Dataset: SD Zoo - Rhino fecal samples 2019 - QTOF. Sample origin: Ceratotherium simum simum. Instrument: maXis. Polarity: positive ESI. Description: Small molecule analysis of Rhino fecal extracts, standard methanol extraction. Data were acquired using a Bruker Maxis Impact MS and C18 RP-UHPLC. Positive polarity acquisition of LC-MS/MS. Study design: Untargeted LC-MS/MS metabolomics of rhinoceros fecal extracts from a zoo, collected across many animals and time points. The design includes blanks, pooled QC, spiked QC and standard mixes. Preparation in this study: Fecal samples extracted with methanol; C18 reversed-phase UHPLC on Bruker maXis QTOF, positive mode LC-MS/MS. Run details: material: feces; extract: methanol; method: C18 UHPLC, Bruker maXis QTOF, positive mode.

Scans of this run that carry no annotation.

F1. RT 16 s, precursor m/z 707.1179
- 623.026|3
- 622.031|21
- 512.773|4
- 430.788|3
- 414.975|5
- 414.887|3
- 414.809|9
- 392.824|3
- 334.997|3
- 334.919|8
- 316.908|3
- 218.944|3
- 174.894|3
- 87.102|10
- 86.098|100

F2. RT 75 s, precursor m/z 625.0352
- 623.032|20
- 622.029|100
- 558.017|5
- 541.009|2
- 540.007|13
- 477.989|5
- 475.994|3
- 455.989|3
- 415.973|2
- 413.978|3
- 393.971|3

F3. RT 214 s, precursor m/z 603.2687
- 433.175|7
- 417.170|5
- 416.168|19
- 415.165|100
- 281.092|3
- 264.084|7
- 263.081|65
- 246.073|6
- 245.070|47
- 227.060|20

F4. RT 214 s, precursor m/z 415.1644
- 415.160|5
- 413.254|2
- 281.091|5
- 265.082|2
- 264.085|8
- 263.081|76
- 246.074|7
- 245.070|100
- 228.064|3
- 227.059|61
- 211.097|2
- 209.049|18
- 207.055|3
- 189.045|4
- 171.033|3
- 153.023|4
- 123.043|3

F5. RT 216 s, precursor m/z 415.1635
- 415.159|8
- 413.225|6
- 357.059|4
- 329.093|6
- 281.094|8
- 267.119|5
- 263.080|74
- 261.046|5
- 246.075|9
- 245.070|100
- 233.075|5
- 227.059|55
- 223.098|6
- 209.079|8
- 209.049|15
- 207.055|6
- 171.032|7
- 137.058|4
- 125.060|4
- 125.023|4
- 123.080|5
- 123.042|5

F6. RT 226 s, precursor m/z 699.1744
- 699.167|10
- 388.081|21
- 387.076|100
- 385.217|4
- 381.193|4
- 375.080|6
- 371.169|7
- 370.067|4
- 369.224|6
- 369.135|5
- 369.064|35
- 368.212|8
- 367.207|28
- 366.186|11
- 363.183|3
- 353.098|7
- 349.180|4
- 348.178|20
- 343.086|17
- 325.073|15
- 295.125|3
- 267.092|4

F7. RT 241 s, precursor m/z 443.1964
- 443.197|8
- 440.309|7
- 426.288|5
- 309.128|4
- 302.197|9
- 295.109|16
- 279.104|5
- 278.104|9
- 277.095|90
- 260.087|12
- 259.085|100
- 242.076|7
- 241.075|56
- 239.087|5
- 223.063|15
- 203.059|7
- 185.049|4
- 177.056|9
- 167.041|5
- 160.093|11
- 145.030|4
- 97.066|7

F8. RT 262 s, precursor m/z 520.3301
- 520.327|100
- 518.292|2
- 477.112|2
- 420.275|5
- 402.259|3
- 384.250|4
- 247.086|2
- 211.095|2
- 209.077|3

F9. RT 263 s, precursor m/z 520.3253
- 520.327|100
- 518.294|4
- 420.273|6
- 305.140|4
- 271.117|4
- 237.106|5
- 201.129|4
- 195.099|4
- 169.091|4
- 101.060|5
- 97.065|5

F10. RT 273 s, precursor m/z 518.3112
- 518.311|100
- 515.412|6
- 418.262|5
- 400.250|12
- 382.219|4
- 349.008|4
- 237.114|8
- 181.084|11
- 155.073|4
- 137.058|5
- 123.038|8
- 83.049|4

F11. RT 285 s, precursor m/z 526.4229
- 526.420|100
- 524.286|6
- 508.405|6
- 467.383|20
- 395.171|5
- 331.080|10
- 327.146|4
- 309.165|7
- 305.127|9
- 293.135|5
- 280.120|5
- 267.117|12
- 235.128|6
- 223.092|7
- 216.204|5
- 209.077|9
- 199.181|18
- 191.067|7
- 181.084|5
- 153.056|4
- 123.043|20
- 114.092|9

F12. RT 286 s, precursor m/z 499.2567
- 499.255|12
- 323.138|7
- 309.137|2
- 307.136|3
- 306.130|11
- 305.127|100
- 289.123|2
- 288.120|6
- 287.117|62
- 271.113|4
- 270.110|7
- 269.106|32
- 267.123|5
- 253.106|2
- 251.097|5
- 237.111|3
- 235.129|2
- 231.090|3
- 221.079|2
- 213.083|2
- 181.084|4
- 123.042|2

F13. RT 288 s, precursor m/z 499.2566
- 499.257|22
- 497.267|12
- 404.279|23
- 386.272|14
- 353.192|12
- 323.140|12
- 311.143|14
- 306.132|20
- 305.128|100
- 293.171|16
- 293.136|15
- 288.123|17
- 287.117|94
- 269.107|55
- 257.101|12
- 251.126|14
- 235.095|11
- 223.092|11
- 195.100|14
- 181.085|29
- 175.027|12
- 123.045|19

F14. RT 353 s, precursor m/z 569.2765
- 569.279|100
- 567.255|19
- 541.281|6
- 351.180|7
- 311.106|8
- 295.151|8
- 293.135|11
- 267.129|8
- 253.104|9
- 239.123|9
- 237.109|11
- 221.114|10
- 209.078|10
- 197.080|14
- 195.100|14
- 181.085|12
- 177.088|7
- 137.097|6
- 137.056|7
- 127.075|7
- 123.042|14
- 97.065|9

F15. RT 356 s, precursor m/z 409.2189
- 336.235|7
- 256.262|33
- 239.258|24
- 238.254|100
- 238.219|4
- 209.077|5
- 197.045|5
- 157.018|8
- 155.008|6
- 123.039|10

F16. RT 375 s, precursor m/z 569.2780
- 569.274|100
- 567.356|4
- 567.268|12
- 541.282|5
- 498.298|3
- 497.303|5
- 311.145|5
- 267.121|4
- 263.131|3
- 255.121|5
- 253.138|3
- 251.094|4
- 235.129|4
- 223.092|5
- 209.079|5
- 207.102|3
- 193.084|5
- 181.085|6
- 164.081|4
- 137.056|6
- 123.045|4
- 97.065|3

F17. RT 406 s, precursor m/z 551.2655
- 549.274|48
- 548.395|36
- 524.233|50
- 523.277|59
- 507.241|54
- 494.226|42
- 492.259|69
- 492.222|50
- 479.281|39
- 311.144|44
- 309.166|48
- 279.156|39
- 277.144|53
- 255.121|37
- 209.079|100
- 197.077|79
- 193.084|36
- 181.085|35
- 177.089|41
- 137.058|54
- 123.082|48
- 123.044|71

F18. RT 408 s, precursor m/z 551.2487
- 526.294|25
- 525.283|38
- 524.268|55
- 523.270|100
- 522.265|41
- 521.268|31
- 520.238|22
- 495.272|28
- 448.226|20
- 423.255|24
- 421.194|24
- 271.115|40
- 267.123|20
- 255.120|20
- 237.109|28
- 221.090|20
- 209.076|30
- 181.083|25
- 179.069|23
- 157.016|20
- 123.083|34
- 123.040|30

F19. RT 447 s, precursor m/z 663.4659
- 663.467|100
- 660.456|2
- 459.224|2
- 377.189|2
- 369.192|2
- 329.156|3
- 325.161|2
- 311.145|3
- 295.151|3
- 285.130|2
- 255.120|2
- 251.128|2
- 211.090|4
- 209.080|3
- 197.080|2
- 195.101|3
- 193.082|2
- 179.068|2
- 169.086|2
- 137.059|2
- 123.040|5
- 121.066|2

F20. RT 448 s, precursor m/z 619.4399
- 619.440|56
- 558.015|27
- 541.010|9
- 540.006|100
- 477.990|36
- 475.995|19
- 457.987|5
- 455.989|18
- 415.973|14
- 413.977|15
- 393.971|23
- 373.965|6
- 353.959|5
- 351.961|12
- 331.956|12
- 309.954|4
- 291.939|4
- 290.929|4
- 289.944|8
- 287.949|4
- 269.941|3
- 125.993|4

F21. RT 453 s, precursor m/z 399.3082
- 399.308|100
- 310.140|4
- 287.127|5
- 237.106|7
- 223.095|4
- 211.093|4
- 209.077|9
- 195.100|6
- 193.089|5
- 183.063|5
- 181.085|5
- 123.079|5
- 123.043|12
- 121.065|4
- 116.990|4
- 109.102|8
- 97.067|7
- 95.088|9

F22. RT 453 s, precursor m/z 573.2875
- 573.293|26
- 571.395|35
- 411.191|33
- 341.160|28
- 329.156|38
- 323.147|50
- 309.171|31
- 295.155|33
- 255.122|79
- 253.113|27
- 237.117|31
- 211.095|28
- 197.079|68
- 195.101|76
- 183.066|57
- 181.081|82
- 177.092|42
- 151.073|31
- 139.075|27
- 137.058|43
- 123.042|100
- 121.064|33

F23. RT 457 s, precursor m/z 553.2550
- 553.250|66
- 551.266|100
- 550.630|5
- 526.253|7
- 525.249|22
- 510.260|11
- 509.256|23
- 481.258|14
- 479.252|10
- 478.236|16
- 309.167|6
- 295.151|6
- 255.121|6
- 253.141|5
- 251.122|6
- 237.109|7
- 235.131|8
- 223.094|5
- 195.099|7
- 181.085|11
- 163.074|5
- 137.056|7

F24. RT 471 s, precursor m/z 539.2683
- 539.265|100
- 537.264|3
- 496.279|2
- 495.274|3
- 480.253|2
- 466.236|3
- 295.150|3
- 295.113|3
- 293.140|2
- 279.121|2
- 251.124|2
- 237.107|4
- 223.095|2
- 197.078|4
- 193.083|2
- 181.083|3
- 179.107|2
- 163.075|2
- 133.086|2
- 123.081|2
- 123.041|4
- 109.101|2

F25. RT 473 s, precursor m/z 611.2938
- 611.288|100
- 609.279|39
- 593.277|19
- 550.259|9
- 351.180|8
- 323.145|9
- 311.152|9
- 295.115|9
- 263.169|9
- 255.122|13
- 253.107|10
- 237.110|10
- 223.095|10
- 209.077|16
- 197.076|10
- 195.102|14
- 193.084|16
- 179.066|15
- 137.058|21
- 123.080|13
- 123.043|25
- 121.062|9

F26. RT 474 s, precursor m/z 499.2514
- 497.278|32
- 496.294|27
- 369.184|52
- 295.153|31
- 293.136|34
- 279.126|38
- 255.119|58
- 253.140|56
- 237.111|100
- 235.134|41
- 223.103|27
- 211.095|27
- 195.100|46
- 193.086|28
- 181.083|74
- 179.104|32
- 179.069|41
- 165.092|26
- 137.058|61
- 123.044|95
- 121.064|34
- 97.064|41

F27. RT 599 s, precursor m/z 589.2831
- 589.276|16
- 587.547|50
- 587.501|48
- 587.422|15
- 587.305|17
- 529.462|15
- 329.159|50
- 325.162|17
- 311.146|20
- 255.119|33
- 251.127|22
- 237.109|21
- 211.093|25
- 197.078|36
- 195.100|18
- 193.083|34
- 183.062|24
- 181.083|34
- 179.067|15
- 163.073|15
- 137.057|37
- 123.042|100

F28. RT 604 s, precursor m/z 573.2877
- 573.288|38
- 571.298|22
- 329.157|43
- 313.165|26
- 311.146|31
- 309.165|26
- 295.153|27
- 269.137|28
- 267.120|27
- 255.121|47
- 253.141|34
- 237.108|37
- 235.132|28
- 209.076|35
- 197.079|44
- 195.099|37
- 193.081|27
- 183.063|30
- 181.085|66
- 179.070|36
- 137.059|43
- 123.043|100

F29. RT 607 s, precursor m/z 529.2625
- 527.286|15
- 527.245|15
- 339.183|17
- 325.158|18
- 295.150|22
- 293.137|19
- 267.120|34
- 255.119|32
- 237.110|20
- 235.130|15
- 223.094|27
- 211.095|30
- 209.078|45
- 197.078|40
- 195.098|25
- 193.083|23
- 183.065|22
- 181.084|37
- 179.070|21
- 165.053|16
- 137.057|39
- 123.042|100

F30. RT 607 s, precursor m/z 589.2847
- 587.547|32
- 587.499|61
- 587.302|27
- 329.158|49
- 311.146|35
- 295.155|27
- 255.119|51
- 253.142|24
- 253.102|23
- 237.111|34
- 221.115|24
- 211.093|33
- 209.078|27
- 197.080|56
- 195.099|30
- 193.083|33
- 183.062|26
- 181.084|56
- 179.069|25
- 137.058|71
- 123.042|100
- 121.063|24

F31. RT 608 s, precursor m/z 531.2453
- 529.463|28
- 529.420|27
- 343.170|19
- 329.157|39
- 269.136|19
- 267.121|22
- 255.119|68
- 253.106|26
- 251.127|19
- 237.109|28
- 223.093|21
- 211.094|28
- 209.079|36
- 197.079|63
- 195.097|33
- 193.085|27
- 183.063|23
- 181.083|50
- 179.069|31
- 137.058|46
- 123.042|100
- 121.063|20

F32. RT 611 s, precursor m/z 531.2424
- 529.460|42
- 529.414|29
- 529.261|29
- 329.156|30
- 271.116|27
- 267.122|30
- 255.120|56
- 251.126|23
- 239.089|22
- 237.110|39
- 223.093|28
- 211.094|28
- 209.079|24
- 207.098|22
- 197.078|61
- 195.100|37
- 193.085|30
- 181.083|54
- 179.108|22
- 179.068|29
- 137.058|92
- 123.042|100

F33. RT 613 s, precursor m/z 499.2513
- 497.265|20
- 309.166|27
- 295.149|33
- 255.121|37
- 253.106|20
- 239.124|26
- 239.091|22
- 237.111|62
- 235.130|25
- 223.094|22
- 209.077|24
- 197.079|39
- 195.102|45
- 193.084|25
- 183.065|31
- 181.085|71
- 179.104|26
- 179.068|33
- 177.091|20
- 137.058|44
- 123.043|100
- 121.063|21

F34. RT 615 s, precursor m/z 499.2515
- 497.265|46
- 367.173|24
- 311.146|29
- 309.168|29
- 295.152|40
- 255.119|60
- 253.105|29
- 251.126|38
- 237.111|71
- 235.131|39
- 223.094|56
- 221.112|40
- 209.078|38
- 197.078|53
- 195.099|67
- 193.083|44
- 181.083|81
- 179.105|28
- 179.067|26
- 137.058|75
- 123.042|100
- 121.063|26

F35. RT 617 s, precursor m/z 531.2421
- 529.437|27
- 529.272|24
- 369.187|17
- 329.154|30
- 325.166|21
- 283.115|16
- 271.113|19
- 267.120|28
- 255.121|54
- 253.104|18
- 251.126|18
- 237.108|21
- 223.094|24
- 211.093|22
- 209.078|27
- 197.078|53
- 195.100|35
- 181.083|46
- 179.107|22
- 179.068|42
- 137.058|65
- 123.042|100

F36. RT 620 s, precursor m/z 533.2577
- 531.476|18
- 531.391|33
- 531.367|35
- 531.281|25
- 329.156|32
- 271.119|22
- 269.137|21
- 255.120|88
- 253.142|19
- 251.128|25
- 237.109|41
- 223.094|20
- 209.078|21
- 197.080|60
- 195.099|35
- 193.083|26
- 191.067|19
- 181.083|36
- 179.068|23
- 165.052|20
- 137.058|60
- 123.042|100

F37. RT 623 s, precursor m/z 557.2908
- 557.298|33
- 555.304|24
- 313.163|24
- 311.146|22
- 309.164|24
- 295.152|23
- 267.122|24
- 255.119|45
- 253.141|23
- 253.104|21
- 239.125|28
- 237.110|52
- 223.093|29
- 209.080|39
- 197.078|51
- 195.099|51
- 193.084|27
- 181.084|66
- 179.068|34
- 165.052|21
- 137.058|33
- 123.043|100

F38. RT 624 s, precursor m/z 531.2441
- 529.415|22
- 529.264|23
- 325.159|17
- 271.117|25
- 267.120|21
- 255.121|56
- 253.105|18
- 239.093|16
- 237.110|18
- 223.097|21
- 221.116|16
- 211.094|33
- 209.079|41
- 197.078|49
- 195.100|29
- 193.084|21
- 181.084|50
- 179.070|26
- 165.052|17
- 151.075|18
- 137.057|54
- 123.042|100

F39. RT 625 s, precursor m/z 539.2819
- 537.262|49
- 353.195|23
- 351.175|26
- 335.185|22
- 309.169|25
- 295.151|40
- 293.171|28
- 293.136|33
- 277.143|30
- 255.119|25
- 251.125|32
- 237.109|52
- 223.093|38
- 221.114|24
- 209.079|57
- 197.079|43
- 195.099|58
- 193.083|30
- 181.084|85
- 177.090|26
- 137.058|34
- 123.042|100

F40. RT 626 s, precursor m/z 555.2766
- 555.276|24
- 553.293|43
- 313.161|31
- 309.128|23
- 307.150|23
- 295.151|46
- 293.135|24
- 255.120|47
- 251.125|33
- 237.111|75
- 235.131|29
- 223.094|27
- 221.114|24
- 209.078|58
- 197.078|41
- 195.100|47
- 193.083|26
- 181.083|92
- 179.067|24
- 177.090|29
- 137.057|56
- 123.041|100

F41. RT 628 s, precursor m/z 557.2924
- 557.294|38
- 555.282|31
- 311.143|25
- 295.152|38
- 267.120|23
- 255.121|43
- 253.141|29
- 251.127|27
- 237.109|74
- 235.131|32
- 223.095|30
- 211.094|26
- 209.079|29
- 197.079|49
- 195.100|35
- 193.083|26
- 181.083|81
- 179.103|24
- 179.067|23
- 138.065|23
- 137.058|70
- 123.043|100

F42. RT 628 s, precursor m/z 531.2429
- 529.456|21
- 529.420|27
- 529.262|30
- 341.158|21
- 339.186|21
- 267.119|33
- 255.121|72
- 251.127|25
- 237.112|31
- 223.094|21
- 221.114|21
- 211.095|25
- 209.079|38
- 197.079|58
- 195.099|34
- 193.084|24
- 183.064|22
- 181.084|51
- 179.067|34
- 165.052|23
- 137.059|56
- 123.041|100

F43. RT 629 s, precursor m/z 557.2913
- 555.276|20
- 325.162|22
- 309.133|21
- 295.153|37
- 293.136|22
- 267.121|22
- 255.120|35
- 251.125|26
- 239.090|21
- 237.111|53
- 235.132|26
- 223.095|39
- 221.113|22
- 209.077|40
- 197.077|46
- 195.099|40
- 193.082|20
- 181.085|73
- 179.103|23
- 179.068|25
- 137.058|44
- 123.043|100

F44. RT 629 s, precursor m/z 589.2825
- 587.460|33
- 587.306|27
- 401.213|23
- 329.158|86
- 311.147|31
- 271.115|24
- 269.138|21
- 255.121|65
- 237.111|33
- 235.132|22
- 221.115|21
- 211.095|31
- 209.079|32
- 197.078|73
- 195.100|51
- 193.083|24
- 183.063|21
- 181.084|43
- 179.067|37
- 164.082|21
- 137.057|77
- 123.042|100

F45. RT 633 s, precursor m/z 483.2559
- 483.254|65
- 481.243|40
- 311.147|29
- 295.152|40
- 293.136|28
- 251.126|26
- 239.089|23
- 237.109|100
- 235.131|40
- 223.096|50
- 221.114|25
- 209.079|57
- 197.078|33
- 195.100|58
- 193.084|38
- 183.062|31
- 181.083|82
- 179.068|31
- 177.088|24
- 137.058|46
- 123.042|92
- 121.062|35

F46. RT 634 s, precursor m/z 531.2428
- 529.423|28
- 529.264|31
- 283.115|19
- 271.115|22
- 267.122|34
- 255.119|71
- 237.110|26
- 223.095|22
- 221.116|17
- 211.096|27
- 209.077|39
- 207.103|21
- 197.079|53
- 195.099|43
- 193.083|21
- 183.062|24
- 181.084|35
- 179.105|18
- 179.068|28
- 137.057|64
- 123.042|100
- 121.062|25

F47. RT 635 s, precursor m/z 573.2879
- 573.286|37
- 571.498|40
- 571.300|26
- 329.159|49
- 313.162|24
- 311.146|31
- 295.150|61
- 267.122|30
- 255.121|45
- 253.142|28
- 253.105|35
- 237.111|60
- 211.094|35
- 209.077|30
- 197.079|59
- 195.099|44
- 193.085|36
- 183.060|31
- 181.084|81
- 179.068|27
- 137.058|65
- 123.042|100

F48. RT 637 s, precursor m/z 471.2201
- 469.241|20
- 341.156|14
- 283.114|20
- 281.136|18
- 267.121|23
- 255.119|23
- 253.142|15
- 237.110|33
- 223.093|28
- 211.092|14
- 209.079|71
- 207.100|20
- 197.080|31
- 195.099|19
- 193.083|24
- 183.061|14
- 181.083|43
- 179.070|16
- 165.054|13
- 137.058|32
- 123.043|100
- 121.062|16

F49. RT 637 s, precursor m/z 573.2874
- 573.288|32
- 571.505|46
- 571.307|27
- 329.157|66
- 311.146|35
- 295.153|45
- 267.120|24
- 255.120|43
- 239.127|24
- 237.110|51
- 223.093|31
- 211.094|28
- 209.079|29
- 197.079|77
- 195.100|48
- 183.062|24
- 181.083|82
- 179.104|25
- 179.069|25
- 138.063|23
- 137.058|64
- 123.042|100

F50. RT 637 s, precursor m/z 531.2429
- 529.427|18
- 529.256|16
- 329.157|21
- 267.120|26
- 255.119|55
- 253.142|15
- 253.103|15
- 251.126|17
- 237.110|24
- 223.095|24
- 211.094|27
- 209.079|33
- 197.079|41
- 195.099|32
- 193.082|24
- 183.063|16
- 181.084|48
- 179.105|22
- 179.069|20
- 165.052|22
- 137.057|53
- 123.043|100

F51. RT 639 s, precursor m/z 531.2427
- 529.411|25
- 529.272|24
- 403.193|19
- 295.149|19
- 271.118|21
- 267.120|35
- 255.120|75
- 253.139|20
- 251.124|17
- 237.108|20
- 211.094|24
- 209.078|36
- 207.099|29
- 197.078|76
- 195.098|22
- 193.084|39
- 183.064|23
- 181.083|53
- 179.105|17
- 179.069|31
- 137.059|46
- 123.042|100

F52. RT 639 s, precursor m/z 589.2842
- 587.478|26
- 587.306|35
- 341.158|37
- 329.156|63
- 325.161|22
- 313.164|25
- 311.147|31
- 269.136|35
- 267.119|29
- 255.120|55
- 251.126|22
- 237.110|53
- 223.093|28
- 211.094|28
- 209.077|44
- 197.078|83
- 195.099|36
- 193.086|29
- 183.062|31
- 181.084|73
- 137.058|68
- 123.043|100

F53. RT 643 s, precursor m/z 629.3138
- 341.155|34
- 329.157|80
- 325.163|36
- 323.144|38
- 313.164|44
- 295.155|34
- 267.120|41
- 255.120|62
- 253.144|28
- 253.104|28
- 251.126|31
- 237.110|48
- 223.093|31
- 211.096|34
- 209.078|44
- 197.078|55
- 195.102|41
- 193.086|31
- 181.084|99
- 137.058|50
- 123.042|100
- 121.063|30

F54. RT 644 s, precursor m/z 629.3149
- 341.157|27
- 329.157|61
- 325.160|22
- 323.149|22
- 311.148|21
- 295.151|25
- 267.121|21
- 255.120|40
- 253.105|27
- 251.125|20
- 237.112|31
- 223.093|20
- 211.094|20
- 209.079|49
- 197.079|52
- 195.100|30
- 183.064|20
- 181.083|42
- 179.067|21
- 137.056|37
- 123.042|100
- 121.064|29

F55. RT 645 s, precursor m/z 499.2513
- 499.251|34
- 295.151|42
- 269.137|29
- 267.117|24
- 255.119|45
- 253.106|30
- 251.126|30
- 239.126|24
- 237.110|85
- 235.130|36
- 223.095|43
- 209.079|46
- 197.080|41
- 195.099|50
- 193.083|28
- 181.085|86
- 179.104|33
- 179.067|32
- 177.089|29
- 165.053|24
- 137.057|42
- 123.042|100

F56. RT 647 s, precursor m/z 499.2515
- 497.270|18
- 369.193|23
- 309.168|30
- 295.152|33
- 267.122|21
- 255.120|42
- 253.142|18
- 251.126|24
- 237.111|51
- 235.130|26
- 223.094|28
- 209.077|22
- 197.079|26
- 195.100|21
- 193.084|35
- 183.063|19
- 181.084|67
- 179.069|19
- 177.091|19
- 163.072|18
- 137.058|42
- 123.043|100

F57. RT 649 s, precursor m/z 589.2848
- 589.290|27
- 587.299|27
- 329.157|74
- 327.141|22
- 311.146|30
- 271.114|20
- 269.137|30
- 267.120|27
- 255.120|79
- 251.127|27
- 239.127|22
- 237.111|58
- 211.093|25
- 209.078|27
- 197.079|63
- 195.098|31
- 193.083|35
- 181.084|64
- 179.067|23
- 165.052|27
- 137.058|45
- 123.043|100

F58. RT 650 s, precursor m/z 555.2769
- 553.296|37
- 369.184|22
- 307.151|25
- 295.151|46
- 293.171|23
- 293.135|22
- 279.121|26
- 267.121|30
- 255.121|31
- 253.104|30
- 251.124|36
- 239.126|21
- 237.110|65
- 223.095|36
- 209.079|58
- 197.080|43
- 195.100|53
- 193.084|27
- 181.083|70
- 177.090|27
- 137.057|63
- 123.042|100

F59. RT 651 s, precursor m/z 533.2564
- 531.380|28
- 403.193|24
- 329.155|29
- 311.149|18
- 267.121|17
- 255.121|85
- 253.104|18
- 237.111|26
- 223.093|25
- 211.093|25
- 197.078|74
- 195.099|31
- 193.083|33
- 183.064|23
- 181.083|33
- 179.069|30
- 165.052|16
- 151.074|17
- 138.062|19
- 137.058|58
- 123.042|100
- 121.064|20

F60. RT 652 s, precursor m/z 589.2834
- 587.496|20
- 587.451|25
- 587.306|23
- 329.155|66
- 325.156|19
- 311.145|33
- 293.136|19
- 269.136|29
- 255.119|66
- 239.125|27
- 237.109|38
- 211.093|28
- 209.078|46
- 197.077|44
- 195.099|27
- 193.084|25
- 183.064|27
- 181.083|63
- 179.104|19
- 179.067|25
- 137.057|54
- 123.042|100

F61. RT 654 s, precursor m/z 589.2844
- 587.509|21
- 587.303|21
- 329.155|53
- 325.163|22
- 311.146|27
- 271.115|21
- 267.118|19
- 255.121|49
- 253.139|21
- 251.126|19
- 237.110|42
- 223.094|22
- 211.095|43
- 209.078|33
- 197.079|58
- 195.100|33
- 193.086|26
- 183.064|30
- 181.085|61
- 179.069|25
- 137.057|60
- 123.043|100

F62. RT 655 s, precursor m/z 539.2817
- 539.279|41
- 537.327|27
- 537.262|30
- 295.152|61
- 293.136|36
- 277.141|27
- 255.120|25
- 251.124|60
- 251.089|23
- 237.111|73
- 235.129|36
- 223.093|44
- 209.079|54
- 197.078|43
- 195.100|38
- 193.083|40
- 181.084|71
- 179.105|24
- 179.068|40
- 177.088|48
- 137.057|34
- 123.042|100

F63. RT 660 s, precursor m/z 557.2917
- 557.298|32
- 555.278|34
- 329.158|27
- 313.161|25
- 295.152|45
- 293.137|38
- 283.114|23
- 267.121|27
- 255.120|48
- 253.107|25
- 239.125|30
- 237.111|85
- 235.130|39
- 209.080|43
- 197.078|46
- 195.100|62
- 193.085|28
- 181.084|91
- 179.103|24
- 179.070|22
- 137.058|53
- 123.042|100
